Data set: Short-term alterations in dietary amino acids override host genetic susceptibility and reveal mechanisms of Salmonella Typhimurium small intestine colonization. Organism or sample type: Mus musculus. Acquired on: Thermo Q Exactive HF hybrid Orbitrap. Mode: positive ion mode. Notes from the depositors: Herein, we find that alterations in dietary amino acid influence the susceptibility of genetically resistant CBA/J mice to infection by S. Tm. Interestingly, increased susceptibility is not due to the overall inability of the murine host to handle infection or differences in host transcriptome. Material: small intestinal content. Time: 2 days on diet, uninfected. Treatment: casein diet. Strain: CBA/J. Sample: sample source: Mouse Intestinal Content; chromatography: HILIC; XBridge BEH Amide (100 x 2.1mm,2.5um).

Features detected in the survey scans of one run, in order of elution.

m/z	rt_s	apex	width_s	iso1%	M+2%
458.2971	295	6.2e5	8	-	-
874.4414	295	5.5e5	11	-	-
386.1720	295	4.1e5	5	-	-
86.0969	295	2.2e6	1	-	-
546.2357	295	5.9e5	5	26	-
430.2741	295	1.3e6	11	-	-
366.2023	295	1.1e6	6	21	-
120.0834	295	6.7e5	2	-	-
652.3638	295	6.2e5	5	32	-
452.2560	295	5.2e5	8	19	-
629.3632	295	4.7e5	6	39	-
417.2705	296	7.8e5	13	-	-
451.2526	296	1.9e6	9	-	-
811.4321	296	9.2e5	6	-	-
407.2285	296	5.6e5	7	23	-
210.0502	296	4.4e5	6	-	-
146.1176	297	3.5e6	6	9	-
789.4503	298	1.9e6	7	43	12
320.1638	298	1.4e6	6	18	-
342.1457	299	5.0e5	7	-	-
346.2336	299	9.1e5	11	-	-
393.2130	300	7.1e5	6	29	-
513.2379	301	1.3e6	5	26	-
374.2284	301	7.9e5	5	-	-
534.2957	301	6.7e5	5	34	-
285.1208	301	2.1e6	7	16	-
164.1283	301	1.0e6	6	-	-
535.2198	301	4.5e5	4	-	-
778.4879	301	4.2e5	6	45	-
359.2287	301	3.5e6	6	17	-
381.2107	301	1.1e6	7	-	-
647.3934	301	8.5e5	6	-	-
431.2863	301	7.4e5	6	-	-
456.2816	301	1.3e6	11	25	-
478.2638	301	6.8e5	10	-	-
352.1866	301	5.8e5	4	24	-
131.7181	302	7.3e5	4	-	-
141.0659	302	1.0e6	5	12	-
578.2970	302	6.3e5	2	21	-
447.2023	302	5.5e5	1	-	-
